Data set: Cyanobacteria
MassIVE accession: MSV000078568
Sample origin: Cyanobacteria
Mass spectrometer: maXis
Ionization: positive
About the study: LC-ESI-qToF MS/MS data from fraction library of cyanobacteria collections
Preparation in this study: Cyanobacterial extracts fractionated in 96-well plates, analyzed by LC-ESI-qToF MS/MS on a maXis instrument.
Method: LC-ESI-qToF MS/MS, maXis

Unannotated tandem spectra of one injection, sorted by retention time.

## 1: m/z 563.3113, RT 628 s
226.9516 (83%),
294.9308 (58%),
362.9275 (100%),
434.2444 (58%),
435.2587 (47%),
447.2133 (49%),
461.2304 (43%),
507.2661 (61%),
535.2712 (79%),
535.3127 (66%),
536.2642 (49%),
536.3034 (68%),
561.2393 (47%),
561.3897 (69%)

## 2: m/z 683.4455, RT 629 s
107.0849 (11%),
146.1455 (9%),
265.1430 (10%),
282.1323 (8%),
291.8898 (9%),
341.3621 (9%),
409.2755 (9%),
552.3587 (10%),
612.4440 (10%),
667.3328 (9%),
680.4860 (15%),
681.3740 (8%),
681.4124 (12%),
683.4369 (100%)

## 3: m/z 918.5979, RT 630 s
227.0038 (57%),
363.0169 (66%),
450.3702 (71%),
496.4647 (61%),
634.5624 (63%),
642.4806 (79%),
783.9981 (71%),
830.7553 (58%),
874.7388 (63%),
875.7527 (100%),
876.7571 (73%),
889.7043 (59%),
914.8077 (86%),
916.7769 (79%)

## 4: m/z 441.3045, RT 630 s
117.9877 (52%),
153.1575 (47%),
157.1491 (56%),
227.0116 (100%),
274.0443 (46%),
306.9699 (57%),
315.2200 (49%),
362.4071 (57%),
371.2417 (48%),
372.2340 (47%),
384.4448 (41%),
399.3506 (44%),
435.3333 (64%),
438.2994 (42%)

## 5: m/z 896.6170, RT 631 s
253.2817 (45%),
469.4488 (88%),
470.4416 (51%),
480.7658 (68%),
481.7753 (74%),
494.5569 (47%),
534.5699 (49%),
562.5811 (44%),
620.6448 (100%),
621.6376 (61%),
832.9188 (60%),
850.9482 (44%),
856.9362 (62%),
893.9863 (45%)

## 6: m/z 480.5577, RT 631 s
169.1859 (31%),
179.1818 (25%),
199.2353 (27%),
207.8947 (29%),
297.9550 (25%),
329.2678 (28%),
345.3906 (29%),
385.1494 (24%),
413.4436 (25%),
441.5003 (100%),
442.5076 (30%),
446.0012 (25%),
477.5496 (33%),
478.5202 (27%)

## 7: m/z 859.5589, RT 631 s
173.1006 (37%),
174.0986 (10%),
227.0530 (9%),
441.4984 (89%),
442.4989 (22%),
449.4697 (100%),
450.4752 (42%),
455.4978 (9%),
565.5480 (9%),
581.5909 (15%),
813.9447 (15%),
814.9716 (8%),
856.9368 (8%),
857.9478 (18%)

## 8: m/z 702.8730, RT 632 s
157.0602 (34%),
218.0298 (31%),
227.0525 (100%),
319.3672 (44%),
363.0896 (79%),
404.1822 (37%),
426.4978 (37%),
431.1078 (56%),
432.1126 (46%),
479.5441 (33%),
507.6163 (31%),
538.1666 (31%),
699.7600 (43%),
700.7342 (41%)

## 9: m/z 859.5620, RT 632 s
173.1003 (40%),
174.1064 (3%),
285.3475 (6%),
441.4982 (52%),
442.5040 (18%),
443.5049 (3%),
449.4739 (100%),
450.4764 (32%),
451.4829 (5%),
813.9550 (5%),
814.9634 (4%),
855.9944 (5%),
856.9474 (10%),
857.9550 (13%)

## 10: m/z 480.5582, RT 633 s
159.0427 (21%),
171.0896 (18%),
322.7915 (16%),
326.2845 (16%),
380.4648 (20%),
398.3334 (20%),
432.9654 (21%),
433.2720 (16%),
441.5004 (100%),
442.5064 (43%),
452.4620 (22%),
465.4478 (20%),
477.4879 (16%),
478.4499 (19%)

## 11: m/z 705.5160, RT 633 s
173.1031 (55%),
217.0321 (47%),
227.0602 (88%),
315.2431 (55%),
318.1587 (55%),
319.3726 (65%),
363.0896 (63%),
431.1140 (100%),
567.1348 (93%),
639.7065 (64%),
701.7943 (60%),
702.7150 (85%),
702.8179 (52%),
703.7980 (59%)

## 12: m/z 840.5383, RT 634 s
173.0992 (19%),
227.0567 (74%),
449.4730 (31%),
450.4838 (34%),
560.5856 (22%),
563.4229 (19%),
563.5378 (100%),
564.5394 (81%),
565.5422 (33%),
567.1470 (41%),
703.2025 (26%),
836.9648 (55%),
837.9662 (62%),
838.9535 (43%)

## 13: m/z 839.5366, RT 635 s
227.0043 (50%),
399.3943 (13%),
431.0135 (18%),
559.4579 (18%),
560.4531 (20%),
563.4092 (64%),
564.4074 (19%),
567.0239 (28%),
635.0211 (21%),
703.0182 (23%),
834.7441 (14%),
835.7592 (74%),
836.7632 (100%),
837.7627 (28%)

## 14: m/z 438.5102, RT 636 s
113.1183 (62%),
133.1231 (58%),
172.0465 (72%),
175.1121 (54%),
214.1769 (55%),
262.0143 (78%),
321.9459 (63%),
371.2368 (55%),
372.2720 (68%),
391.3884 (78%),
402.8595 (100%),
427.0182 (57%)

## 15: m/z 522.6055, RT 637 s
131.1079 (48%),
147.0183 (41%),
184.9300 (46%),
254.7428 (42%),
320.9394 (59%),
321.9411 (42%),
337.3375 (50%),
388.9412 (85%),
442.4022 (58%),
459.4022 (45%),
518.9930 (61%),
519.4733 (42%),
520.4508 (45%),
520.7018 (100%)

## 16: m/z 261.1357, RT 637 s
60.9246 (68%),
130.1138 (83%),
173.1505 (79%),
179.0300 (66%),
180.9902 (68%),
193.1276 (100%),
215.9348 (96%),
217.1206 (87%),
259.1298 (72%),
259.1812 (70%)

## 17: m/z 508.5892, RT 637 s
108.1114 (32%),
227.2527 (32%),
260.9562 (32%),
296.3583 (33%),
306.9667 (54%),
321.2080 (31%),
394.8982 (35%),
407.3397 (43%),
440.2582 (36%),
441.2653 (34%),
441.4007 (100%),
505.2905 (37%),
505.5276 (33%),
506.5158 (58%)

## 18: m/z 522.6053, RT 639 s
161.2077 (36%),
219.1592 (34%),
229.1882 (36%),
254.0018 (34%),
386.4159 (37%),
389.0352 (34%),
412.0360 (35%),
441.5016 (60%),
442.5044 (53%),
452.3974 (40%),
464.7340 (35%),
483.5733 (64%),
519.5717 (35%),
520.8282 (100%)

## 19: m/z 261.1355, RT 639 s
135.1118 (85%),
191.2406 (100%),
206.2324 (79%),
225.8761 (96%),
259.2264 (100%)

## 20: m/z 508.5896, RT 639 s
159.0337 (41%),
171.1976 (44%),
227.0579 (64%),
309.0412 (42%),
339.8629 (39%),
396.1935 (42%),
429.4876 (39%),
441.5044 (100%),
442.5090 (47%),
443.4613 (46%),
454.0121 (57%),
505.5630 (42%),
506.0032 (46%),
506.7652 (79%)

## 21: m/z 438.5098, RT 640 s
159.1546 (36%),
183.1440 (36%),
197.1470 (37%),
240.1048 (36%),
258.8478 (39%),
315.3087 (44%),
321.3654 (35%),
337.3801 (32%),
366.2335 (45%),
368.2282 (41%),
371.3399 (100%),
404.2830 (54%),
436.4622 (40%)

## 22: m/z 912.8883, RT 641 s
173.0995 (8%),
288.3436 (7%),
307.3330 (7%),
337.0876 (6%),
448.4903 (6%),
493.5378 (7%),
494.7959 (100%),
495.5934 (7%),
495.7986 (34%),
496.8085 (10%),
599.5958 (7%),
642.6078 (6%),
910.0113 (7%),
910.0718 (9%)

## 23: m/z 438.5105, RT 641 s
135.1530 (98%),
139.1084 (95%),
179.1471 (100%),
202.1160 (77%),
213.1605 (79%),
227.9597 (70%),
293.2398 (87%),
303.2737 (82%),
315.2378 (70%),
346.7115 (77%),
358.1908 (80%),
369.2830 (74%),
382.6908 (70%),
435.4514 (95%)

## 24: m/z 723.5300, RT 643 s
161.0570 (24%),
250.9085 (29%),
441.2941 (33%),
521.3679 (37%),
539.3767 (26%),
651.8967 (27%),
657.3661 (38%),
685.4415 (47%),
705.5099 (26%),
706.5049 (36%),
719.5108 (44%),
720.4960 (47%),
721.4297 (50%),
721.4974 (100%)

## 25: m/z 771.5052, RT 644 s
226.9502 (100%),
263.1635 (21%),
362.9317 (23%),
380.2518 (19%),
430.9166 (50%),
431.9261 (22%),
441.2923 (29%),
442.2937 (28%),
498.8956 (41%),
517.2779 (44%),
518.2966 (19%),
599.3788 (21%),
767.5642 (23%),
769.4537 (20%)

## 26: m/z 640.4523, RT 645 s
159.9676 (59%),
183.0962 (64%),
226.9449 (63%),
243.1789 (73%),
246.0676 (63%),
296.8751 (64%),
362.9158 (66%),
591.3708 (100%),
611.4104 (84%),
637.2986 (93%),
637.3829 (100%),
637.5599 (66%),
638.3876 (69%),
638.8068 (73%)

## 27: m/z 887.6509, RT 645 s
230.1432 (10%),
265.9637 (10%),
443.8043 (10%),
494.5668 (14%),
567.3035 (48%),
568.3114 (15%),
569.3151 (10%),
818.5646 (27%),
819.5784 (21%),
843.5510 (72%),
844.5532 (100%),
845.5550 (13%),
885.6122 (18%),
887.6483 (22%)

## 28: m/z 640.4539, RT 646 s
231.8555 (31%),
258.1415 (36%),
265.9651 (31%),
417.2899 (41%),
470.9403 (36%),
489.1230 (31%),
515.4058 (31%),
552.8506 (31%),
570.3005 (61%),
607.3920 (34%),
622.6132 (31%),
637.9625 (53%),
638.4556 (100%),
638.6890 (46%)

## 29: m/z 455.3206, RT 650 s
187.0354 (11%),
226.9505 (11%),
318.8718 (9%),
320.8672 (13%),
329.1725 (9%),
357.4044 (8%),
379.2426 (8%),
413.3718 (10%),
414.3828 (12%),
419.7491 (8%),
443.4848 (9%),
451.2175 (8%),
453.3692 (100%),
453.4381 (12%)

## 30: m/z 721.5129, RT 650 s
293.1706 (23%),
319.1064 (28%),
410.2175 (25%),
410.2941 (24%),
411.2824 (31%),
441.1238 (42%),
446.8820 (23%),
652.7898 (24%),
718.4414 (23%),
718.5364 (26%),
718.8064 (78%),
719.4304 (33%),
719.4919 (100%),
719.8143 (46%)
